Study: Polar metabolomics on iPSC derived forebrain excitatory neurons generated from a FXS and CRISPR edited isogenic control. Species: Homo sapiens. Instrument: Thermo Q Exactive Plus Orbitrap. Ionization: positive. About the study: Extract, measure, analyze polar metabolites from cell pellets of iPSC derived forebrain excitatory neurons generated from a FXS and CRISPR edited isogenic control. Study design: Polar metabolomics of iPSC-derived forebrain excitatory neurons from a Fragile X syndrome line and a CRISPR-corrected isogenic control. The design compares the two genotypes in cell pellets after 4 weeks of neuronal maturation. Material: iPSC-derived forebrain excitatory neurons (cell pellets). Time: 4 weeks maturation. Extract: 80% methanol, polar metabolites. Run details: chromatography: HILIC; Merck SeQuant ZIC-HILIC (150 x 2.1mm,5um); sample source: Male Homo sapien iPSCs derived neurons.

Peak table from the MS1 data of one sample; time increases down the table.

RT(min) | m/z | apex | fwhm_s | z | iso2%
6.58 | 341.103 | 6.0e4 | 10 | - | -
6.58 | 223.075 | 5.3e4 | 16 | - | -
6.58 | 106.053 | 5.2e4 | 35 | - | -
6.61 | 159.113 | 4.4e5 | 20 | - | -
6.61 | 238.086 | 1.7e5 | 14 | - | -
6.61 | 72.084 | 1.5e5 | 7 | - | -
6.61 | 139.123 | 1.4e5 | 64 | - | -
6.61 | 291.085 | 1.1e5 | 10 | - | -
6.61 | 313.176 | 1.1e5 | 16 | - | -
6.61 | 418.177 | 1.0e5 | 10 | - | -
6.61 | 271.129 | 7.9e4 | 19 | - | -
6.61 | 217.118 | 7.8e4 | 16 | - | -
6.61 | 172.097 | 7.4e4 | 49 | - | -
6.61 | 126.055 | 7.1e4 | 51 | - | -
6.61 | 72.101 | 6.4e4 | 12 | - | -
6.61 | 152.071 | 5.6e4 | 48 | - | -
6.61 | 256.059 | 5.3e4 | 20 | - | -
6.61 | 149.071 | 5.1e4 | 41 | - | -
6.61 | 396.195 | 4.8e4 | 10 | - | -
6.61 | 116.118 | 4.8e4 | 14 | - | -
6.61 | 244.118 | 3.6e4 | 9 | - | -
6.63 | 119.084 | 3.2e5 | 16 | - | -
6.63 | 222.116 | 3.1e5 | 13 | 1 | -
6.63 | 155.154 | 2.2e5 | 6 | - | -
6.63 | 204.123 | 1.7e5 | 6 | - | -
6.63 | 212.084 | 1.5e5 | 20 | - | -
6.63 | 73.078 | 1.4e5 | 14 | - | -
6.63 | 488.394 | 1.4e5 | 6 | - | -
6.63 | 169.072 | 1.4e5 | 22 | - | -
6.63 | 734.569 | 1.4e5 | 13 | 1 | -
6.63 | 203.121 | 1.4e5 | 13 | - | -
6.63 | 760.584 | 1.3e5 | 16 | 1 | -
6.63 | 228.232 | 1.3e5 | 61 | - | -
6.63 | 400.244 | 1.3e5 | 14 | - | -
6.63 | 500.296 | 1.2e5 | 12 | - | -
6.63 | 383.217 | 1.1e5 | 54 | - | -
6.63 | 269.211 | 7.3e4 | 10 | - | -
6.63 | 259.190 | 6.0e4 | 48 | - | -
6.63 | 154.134 | 5.8e4 | 9 | - | -
6.63 | 160.108 | 5.5e4 | 12 | - | -
6.63 | 133.079 | 5.5e4 | 16 | - | -
6.63 | 196.064 | 4.9e4 | 12 | - | -
6.63 | 235.075 | 4.8e4 | 14 | - | -
6.63 | 158.093 | 4.5e4 | 7 | - | -
6.63 | 192.102 | 4.1e4 | 9 | - | -
6.66 | 72.083 | 2.7e5 | 12 | - | -
6.66 | 314.138 | 2.4e5 | 13 | - | -
6.66 | 373.138 | 9.6e4 | 16 | - | -
6.66 | 225.196 | 7.0e4 | 25 | - | -
6.66 | 293.080 | 6.4e4 | 9 | - | -
6.66 | 190.071 | 6.3e4 | 10 | - | -
6.66 | 285.148 | 5.4e4 | 13 | - | -
6.66 | 72.062 | 5.4e4 | 12 | - | -
6.66 | 195.113 | 4.7e4 | 35 | - | -
6.66 | 107.049 | 4.6e4 | 29 | - | -
6.68 | 188.092 | 3.6e5 | 14 | - | -
6.68 | 182.085 | 1.9e5 | 25 | - | -
6.68 | 222.108 | 1.2e5 | 17 | - | -
6.68 | 179.093 | 1.0e5 | 48 | - | -
6.68 | 201.160 | 9.9e4 | 14 | - | -
6.68 | 313.067 | 9.6e4 | 12 | - | -
6.70 | 118.075 | 4.1e5 | 6 | - | -
6.70 | 118.099 | 1.6e5 | 9 | - | -
6.70 | 128.082 | 1.0e5 | 49 | - | -
6.70 | 312.123 | 9.7e4 | 7 | - | -
6.70 | 277.191 | 9.3e4 | 14 | - | -
6.70 | 132.056 | 5.1e4 | 46 | - | -
6.73 | 147.055 | 6.5e4 | 38 | - | -
6.73 | 206.117 | 3.9e4 | 38 | - | -
6.75 | 308.134 | 9.5e4 | 12 | - | -
6.75 | 88.113 | 7.9e4 | 12 | - | -
6.75 | 119.086 | 6.6e4 | 9 | - | -
6.78 | 182.092 | 1.2e5 | 14 | - | -
6.80 | 180.102 | 1.2e5 | 23 | - | -
6.82 | 253.116 | 1.9e5 | 13 | - | -
6.82 | 257.147 | 1.6e5 | 24 | - | -
6.82 | 118.072 | 1.1e5 | 16 | - | -
6.85 | 116.056 | 4.0e5 | 11 | - | -
6.85 | 371.122 | 2.0e5 | 24 | - | -
6.85 | 154.027 | 1.3e5 | 10 | - | -
6.85 | 193.095 | 1.1e5 | 24 | - | -
6.85 | 332.089 | 8.8e4 | 17 | - | -
6.87 | 297.080 | 3.0e5 | 20 | - | -
6.87 | 79.042 | 2.4e5 | 23 | - | -
6.87 | 428.108 | 1.5e5 | 16 | - | -
6.90 | 192.576 | 4.1e5 | 11 | - | -
6.90 | 309.035 | 2.8e5 | 14 | - | -
6.90 | 406.126 | 2.6e5 | 13 | - | -
6.90 | 236.073 | 2.0e5 | 43 | - | -
6.90 | 231.134 | 1.6e5 | 17 | - | -
6.90 | 483.230 | 1.1e5 | 9 | - | -
6.92 | 390.148 | 3.2e5 | 14 | - | -
6.92 | 80.050 | 3.1e5 | 35 | - | -
6.92 | 269.081 | 2.3e5 | 14 | - | -
6.92 | 499.207 | 1.8e5 | 9 | - | -
6.92 | 222.112 | 1.4e5 | 14 | - | -
6.92 | 126.092 | 1.3e5 | 25 | - | -
6.92 | 294.130 | 1.3e5 | 14 | - | -
6.92 | 328.161 | 1.2e5 | 24 | - | -
6.94 | 98.060 | 3.2e5 | 26 | - | -
6.94 | 412.130 | 1.4e5 | 17 | - | -
6.94 | 240.588 | 1.3e5 | 17 | - | -
6.94 | 91.095 | 1.2e5 | 24 | - | -
6.94 | 287.054 | 1.1e5 | 17 | - | -
6.97 | 235.080 | 3.9e5 | 35 | - | -
6.97 | 365.105 | 2.4e5 | 19 | - | -
6.99 | 156.042 | 4.5e5 | 79 | - | -
6.99 | 142.086 | 1.5e5 | 39 | - | -
6.99 | 194.048 | 1.3e5 | 22 | - | -
7.02 | 123.044 | 3.4e5 | 17 | - | -
7.02 | 327.158 | 3.3e5 | 24 | - | -
7.02 | 119.049 | 3.3e5 | 16 | - | -
7.02 | 128.071 | 2.9e5 | 87 | - | -
7.02 | 226.045 | 2.3e5 | 17 | - | -
7.04 | 445.165 | 4.5e5 | 30 | 1 | -
7.04 | 147.044 | 2.2e5 | 17 | - | -
7.04 | 96.081 | 1.3e5 | 43 | - | -
7.04 | 99.092 | 9.4e4 | 38 | - | -
7.04 | 119.084 | 6.8e4 | 42 | - | -
7.06 | 130.086 | 2.8e5 | 49 | - | -
7.06 | 143.082 | 2.6e5 | 24 | - | -
7.06 | 251.054 | 1.7e5 | 27 | - | -
7.06 | 252.048 | 1.6e5 | 32 | - | -
7.06 | 186.124 | 8.7e4 | 38 | - | -
7.06 | 210.113 | 8.0e4 | 17 | - | -
7.09 | 232.040 | 1.1e5 | 19 | - | -
7.09 | 95.050 | 6.5e4 | 9 | - | -
7.11 | 201.087 | 2.1e5 | 14 | - | -
7.11 | 262.077 | 1.5e5 | 17 | - | -
7.11 | 255.101 | 1.4e5 | 19 | - | -
7.11 | 118.090 | 1.0e5 | 12 | - | -
7.11 | 200.027 | 8.2e4 | 35 | - | -
7.11 | 170.129 | 7.4e4 | 17 | - | -
7.14 | 147.076 | 1.4e5 | 12 | - | -
7.14 | 158.986 | 1.1e5 | 27 | - | -
7.14 | 120.091 | 8.3e4 | 22 | - | -
7.14 | 200.103 | 4.9e4 | 13 | - | -
7.14 | 193.108 | 4.3e4 | 26 | - | -
7.14 | 171.117 | 4.3e4 | 14 | - | -
7.14 | 178.108 | 3.8e4 | 10 | - | -
7.16 | 147.113 | 3.7e5 | 19 | - | -
7.16 | 137.082 | 1.3e5 | 33 | - | -
7.16 | 126.066 | 1.2e5 | 42 | - | -
7.16 | 229.155 | 1.1e5 | 13 | - | -
7.16 | 333.169 | 1.0e5 | 13 | - | -
7.16 | 149.082 | 8.9e4 | 35 | - | -
7.16 | 169.134 | 7.9e4 | 42 | - | -
7.16 | 138.103 | 6.6e4 | 35 | - | -
7.16 | 179.093 | 6.2e4 | 30 | - | -
7.16 | 152.071 | 5.7e4 | 48 | - | -
7.16 | 150.103 | 5.7e4 | 35 | - | -
7.16 | 154.123 | 4.9e4 | 41 | - | -
7.16 | 162.090 | 4.9e4 | 12 | - | -
7.16 | 107.049 | 4.7e4 | 16 | - | -
7.16 | 158.093 | 4.6e4 | 20 | - | -
7.16 | 261.088 | 4.4e4 | 16 | - | -
7.16 | 83.086 | 4.3e4 | 35 | - | -
7.16 | 197.129 | 4.2e4 | 26 | - | -
7.16 | 269.211 | 4.2e4 | 9 | - | -
7.16 | 236.128 | 2.7e4 | 10 | - | -
7.18 | 136.087 | 1.4e5 | 46 | - | -
7.18 | 138.066 | 1.0e5 | 39 | - | -
7.18 | 118.082 | 9.4e4 | 12 | - | -
7.18 | 166.098 | 6.6e4 | 33 | - | -
7.18 | 164.093 | 5.6e4 | 25 | - | -
7.18 | 218.025 | 4.7e4 | 14 | - | -
7.18 | 239.149 | 4.5e4 | 43 | - | -
7.18 | 165.113 | 3.4e4 | 17 | - | -
7.21 | 163.098 | 8.4e4 | 35 | - | -
7.21 | 138.091 | 5.4e4 | 13 | - | -
7.21 | 296.052 | 4.1e4 | 9 | - | -
7.21 | 188.107 | 3.1e4 | 17 | - | -
7.21 | 110.097 | 2.8e4 | 12 | - | -
7.23 | 144.982 | 4.2e5 | 22 | - | -
7.23 | 115.087 | 3.5e5 | 49 | - | -
7.23 | 87.092 | 1.3e5 | 39 | - | -
7.23 | 152.082 | 1.1e5 | 36 | - | -
7.23 | 206.025 | 1.1e5 | 29 | - | -
7.23 | 127.123 | 9.2e4 | 30 | - | -
7.23 | 134.071 | 8.6e4 | 41 | - | -
7.23 | 142.948 | 8.6e4 | 17 | - | -
7.23 | 212.033 | 8.1e4 | 19 | - | -
7.23 | 150.077 | 7.5e4 | 36 | - | -
7.23 | 204.066 | 7.2e4 | 12 | - | -
7.23 | 234.185 | 7.0e4 | 39 | - | -
7.23 | 234.918 | 7.0e4 | 13 | - | -
7.23 | 96.958 | 6.2e4 | 16 | - | -
7.23 | 263.196 | 5.6e4 | 17 | - | -
7.23 | 115.964 | 5.5e4 | 22 | - | -
7.23 | 199.091 | 5.3e4 | 29 | - | -
7.23 | 159.149 | 5.2e4 | 9 | - | -
7.23 | 261.121 | 4.7e4 | 22 | - | -
7.23 | 198.124 | 4.7e4 | 25 | - | -
7.23 | 135.092 | 4.6e4 | 19 | - | -
7.23 | 165.102 | 4.5e4 | 19 | - | -
7.23 | 188.129 | 4.4e4 | 7 | - | -
7.23 | 203.956 | 4.3e4 | 13 | - | -
7.23 | 128.107 | 3.9e4 | 36 | - | -
7.23 | 98.080 | 3.7e4 | 12 | - | -
7.23 | 238.144 | 3.3e4 | 19 | - | -
7.23 | 163.122 | 2.9e4 | 9 | - | -
7.23 | 461.139 | 2.9e4 | 9 | - | -
7.26 | 105.111 | 3.2e5 | 32 | - | -
7.26 | 102.128 | 3.1e5 | 30 | - | -
7.26 | 111.056 | 2.9e5 | 62 | - | -
7.26 | 85.077 | 1.1e5 | 43 | - | -
7.26 | 162.122 | 1.1e5 | 16 | - | -
7.26 | 128.082 | 9.0e4 | 35 | - | -
7.26 | 186.944 | 8.4e4 | 17 | - | -
7.26 | 136.950 | 7.2e4 | 12 | - | -
7.26 | 162.124 | 6.4e4 | 7 | - | -
7.26 | 168.946 | 6.2e4 | 16 | - | -
7.26 | 139.050 | 6.1e4 | 113 | - | -
7.26 | 168.113 | 5.7e4 | 33 | - | -
7.26 | 160.097 | 5.5e4 | 32 | - | -
7.26 | 147.116 | 5.2e4 | 10 | - | -
7.26 | 149.071 | 5.2e4 | 28 | - | -
7.26 | 290.034 | 4.4e4 | 12 | - | -
7.26 | 132.056 | 3.9e4 | 14 | - | -
7.26 | 142.098 | 3.5e4 | 38 | - | -
7.26 | 291.068 | 3.4e4 | 20 | - | -
7.26 | 180.077 | 2.9e4 | 26 | - | -
7.28 | 164.067 | 2.1e5 | 30 | - | -
7.28 | 124.041 | 9.5e4 | 22 | - | -
7.28 | 400.244 | 7.2e4 | 41 | - | -
7.28 | 166.975 | 6.6e4 | 6 | - | -
7.28 | 122.007 | 6.5e4 | 16 | - | -
7.28 | 139.988 | 5.0e4 | 17 | - | -
7.28 | 416.373 | 3.8e4 | 25 | - | -
7.28 | 166.065 | 3.3e4 | 22 | - | -
7.30 | 97.992 | 2.8e5 | 29 | - | -
7.30 | 202.922 | 1.2e5 | 14 | - | -
7.30 | 203.223 | 9.2e4 | 29 | - | -
7.30 | 132.121 | 8.5e4 | 38 | - | -
7.30 | 144.928 | 7.8e4 | 19 | - | -
7.30 | 89.108 | 7.2e4 | 19 | - | -
7.30 | 89.071 | 6.9e4 | 48 | - | -
7.30 | 120.972 | 6.7e4 | 12 | - | -
7.30 | 155.082 | 6.1e4 | 39 | - | -
7.30 | 134.118 | 6.0e4 | 13 | - | -
7.30 | 143.118 | 5.5e4 | 42 | - | -
7.30 | 193.122 | 5.0e4 | 42 | - | -
7.30 | 172.169 | 4.8e4 | 26 | - | -
7.30 | 316.188 | 4.1e4 | 13 | - | -
7.30 | 175.090 | 3.5e4 | 23 | - | -
7.33 | 103.039 | 1.1e5 | 12 | - | -
7.33 | 157.989 | 9.4e4 | 20 | - | -
7.33 | 137.984 | 9.3e4 | 16 | - | -
7.33 | 405.199 | 8.1e4 | 22 | - | -
7.33 | 393.297 | 5.1e4 | 19 | - | -
7.33 | 180.044 | 4.7e4 | 14 | - | -
7.33 | 275.091 | 4.2e4 | 16 | - | -
7.33 | 104.037 | 4.0e4 | 44 | - | -
7.33 | 194.122 | 3.5e4 | 10 | - | -
7.33 | 178.035 | 2.7e4 | 13 | - | -
7.35 | 173.092 | 2.0e5 | 14 | - | -
7.35 | 141.051 | 9.0e4 | 29 | - | -
7.35 | 303.137 | 7.5e4 | 19 | - | -
7.35 | 162.100 | 5.6e4 | 10 | - | -
7.35 | 186.160 | 5.3e4 | 29 | - | -
7.35 | 164.082 | 4.8e4 | 30 | - | -
7.35 | 201.160 | 4.7e4 | 39 | - | -
7.38 | 100.112 | 4.4e5 | 22 | - | -
7.38 | 162.093 | 1.0e5 | 10 | - | -
7.38 | 155.154 | 7.4e4 | 36 | - | -
7.38 | 223.154 | 5.5e4 | 13 | - | -
7.38 | 146.137 | 4.7e4 | 9 | - | -
7.38 | 123.067 | 4.0e4 | 28 | - | -
7.38 | 171.138 | 3.2e4 | 30 | - | -
7.38 | 205.086 | 2.7e4 | 14 | - | -
7.40 | 116.107 | 1.4e5 | 22 | - | -
7.40 | 213.123 | 1.1e5 | 28 | - | -
7.40 | 118.091 | 9.8e4 | 7 | - | -
7.40 | 257.149 | 4.6e4 | 44 | - | -
7.40 | 339.264 | 3.6e4 | 16 | - | -
7.40 | 155.093 | 3.4e4 | 25 | - | -
7.42 | 188.035 | 3.9e5 | 13 | - | -
7.42 | 284.197 | 8.1e4 | 12 | - | -
7.42 | 428.275 | 6.0e4 | 25 | - | -
7.42 | 229.049 | 4.3e4 | 9 | - | -
7.42 | 278.123 | 4.1e4 | 23 | - | -
7.42 | 209.129 | 4.1e4 | 36 | - | -
7.42 | 254.175 | 3.3e4 | 29 | - | -
7.45 | 210.017 | 2.6e5 | 10 | - | -
7.45 | 247.129 | 1.8e5 | 14 | - | -
7.45 | 101.017 | 6.7e4 | 13 | - | -
7.45 | 240.108 | 5.0e4 | 41 | - | -
7.45 | 89.116 | 4.3e4 | 10 | - | -
7.45 | 191.093 | 3.6e4 | 22 | - | -
7.45 | 150.027 | 3.5e4 | 10 | - | -
7.45 | 141.077 | 3.1e4 | 9 | - | -
7.45 | 101.116 | 2.7e4 | 23 | - | -
7.45 | 182.190 | 2.7e4 | 23 | - | -
7.47 | 147.022 | 3.5e5 | 16 | - | -
7.47 | 117.074 | 3.4e5 | 19 | - | -
7.47 | 111.092 | 3.3e5 | 30 | - | -
7.47 | 150.128 | 2.3e5 | 19 | - | -
7.47 | 87.056 | 1.1e5 | 36 | - | -
7.47 | 313.176 | 8.2e4 | 43 | - | -
7.47 | 292.036 | 8.0e4 | 13 | - | -
7.47 | 192.138 | 6.1e4 | 39 | - | -
7.47 | 89.035 | 4.7e4 | 19 | - | -
7.47 | 152.107 | 4.4e4 | 22 | - | -
7.47 | 167.082 | 4.4e4 | 30 | - | -
7.47 | 156.138 | 4.2e4 | 44 | - | -
7.47 | 294.032 | 2.8e4 | 6 | - | -
7.47 | 245.149 | 2.8e4 | 10 | - | -
7.50 | 124.087 | 3.8e5 | 29 | - | -
7.50 | 383.217 | 9.7e4 | 43 | - | -
7.50 | 75.027 | 8.6e4 | 13 | - | -
7.50 | 148.043 | 5.9e4 | 17 | - | -
7.50 | 100.040 | 5.9e4 | 35 | - | -
7.50 | 104.104 | 4.3e4 | 6 | - | -
7.50 | 89.060 | 3.2e4 | 7 | - | -
7.50 | 200.962 | 3.1e4 | 12 | - | -
7.50 | 113.091 | 2.9e4 | 12 | - | -
7.52 | 80.948 | 2.1e5 | 32 | - | -
7.52 | 144.102 | 1.3e5 | 57 | - | -
7.52 | 127.050 | 1.1e5 | 44 | - | -
7.52 | 220.133 | 1.1e5 | 45 | - | -
7.52 | 122.097 | 1.0e5 | 75 | - | -
7.52 | 224.113 | 7.7e4 | 16 | - | -
7.52 | 139.098 | 5.2e4 | 35 | - | -
7.52 | 103.087 | 4.7e4 | 33 | - | -
7.52 | 236.164 | 4.2e4 | 41 | - | -
7.52 | 134.118 | 3.9e4 | 26 | - | -
7.52 | 105.070 | 3.8e4 | 39 | - | -
7.52 | 250.093 | 3.4e4 | 15 | - | -
7.52 | 149.060 | 3.3e4 | 12 | - | -
7.52 | 178.108 | 3.1e4 | 12 | - | -
7.55 | 259.092 | 3.9e5 | 10 | - | -
7.55 | 181.061 | 2.7e5 | 12 | - | -
7.55 | 101.108 | 2.2e5 | 143 | - | -
7.55 | 365.207 | 9.1e4 | 32 | - | -
7.55 | 180.102 | 8.0e4 | 42 | - | -
7.55 | 212.128 | 6.6e4 | 43 | - | -
7.55 | 226.107 | 5.3e4 | 16 | - | -
7.55 | 115.958 | 4.5e4 | 28 | - | -
7.55 | 173.129 | 4.5e4 | 36 | - | -
7.55 | 164.128 | 3.9e4 | 6 | - | -
7.57 | 122.071 | 3.2e5 | 16 | 1 | -
7.57 | 212.084 | 1.7e5 | 15 | - | -
7.57 | 166.061 | 1.3e5 | 13 | - | -
7.57 | 247.058 | 1.1e5 | 10 | - | -
7.57 | 180.086 | 1.0e5 | 12 | - | -
7.57 | 185.056 | 8.2e4 | 12 | - | -
7.57 | 82.945 | 8.1e4 | 32 | - | -
7.57 | 172.133 | 6.6e4 | 35 | - | -
7.57 | 133.105 | 5.5e4 | 90 | - | -
7.57 | 173.916 | 5.4e4 | 16 | - | -
7.57 | 203.102 | 5.1e4 | 13 | - | -
7.57 | 356.091 | 4.7e4 | 13 | - | -
7.57 | 192.087 | 4.3e4 | 23 | - | -
7.57 | 188.092 | 3.7e4 | 45 | - | -
7.57 | 238.144 | 3.5e4 | 25 | - | -
7.57 | 118.079 | 2.9e4 | 10 | - | -
7.57 | 232.169 | 2.7e4 | 23 | - | -
7.59 | 276.144 | 6.2e4 | 12 | - | -
7.59 | 259.190 | 6.0e4 | 33 | - | -
7.59 | 112.076 | 5.1e4 | 45 | - | -
7.59 | 201.123 | 4.3e4 | 15 | - | -
7.59 | 206.117 | 4.2e4 | 20 | - | -
7.59 | 212.068 | 4.2e4 | 10 | - | -
7.59 | 174.076 | 3.9e4 | 32 | - | -
7.59 | 203.184 | 3.0e4 | 20 | - | -
7.59 | 141.139 | 1.9e4 | 13 | - | -
7.62 | 297.111 | 2.4e5 | 12 | - | -
7.62 | 222.116 | 1.8e5 | 38 | - | -
7.62 | 138.055 | 5.8e4 | 48 | - | -
7.62 | 284.134 | 4.7e4 | 17 | - | -
7.62 | 319.093 | 4.4e4 | 9 | - | -
7.62 | 154.980 | 3.0e4 | 20 | - | -
7.62 | 151.062 | 3.0e4 | 15 | - | -
7.62 | 175.913 | 2.6e4 | 20 | - | -
7.64 | 168.102 | 5.0e4 | 36 | - | -
7.64 | 168.146 | 4.1e4 | 10 | - | -
7.64 | 188.130 | 2.7e4 | 15 | - | -
7.64 | 159.100 | 2.3e4 | 17 | - | -
7.64 | 246.097 | 2.0e4 | 12 | - | -
7.67 | 158.154 | 4.1e5 | 25 | - | -
7.67 | 156.984 | 3.2e5 | 29 | - | -
7.67 | 282.118 | 2.0e5 | 15 | 1 | -
7.67 | 262.128 | 1.9e5 | 12 | - | -
7.67 | 215.094 | 1.0e5 | 35 | - | -
7.67 | 183.086 | 6.5e4 | 16 | - | -
7.67 | 111.044 | 5.4e4 | 56 | - | -
7.67 | 141.006 | 5.4e4 | 32 | - | -
7.67 | 215.158 | 4.1e4 | 29 | - | -
7.67 | 276.108 | 3.9e4 | 10 | - | -
7.67 | 83.050 | 3.8e4 | 13 | - | -
7.67 | 353.207 | 3.6e4 | 7 | - | -
7.67 | 248.113 | 3.6e4 | 15 | - | -
7.67 | 178.035 | 3.5e4 | 16 | - | -
7.67 | 84.056 | 3.2e4 | 29 | - | -
7.67 | 168.961 | 3.1e4 | 15 | - | -
7.67 | 197.129 | 2.6e4 | 10 | - | -
7.67 | 135.080 | 2.2e4 | 10 | - | -
7.69 | 264.108 | 1.5e5 | 10 | - | -
7.69 | 165.076 | 6.6e4 | 17 | - | -
7.69 | 304.086 | 5.3e4 | 12 | - | -
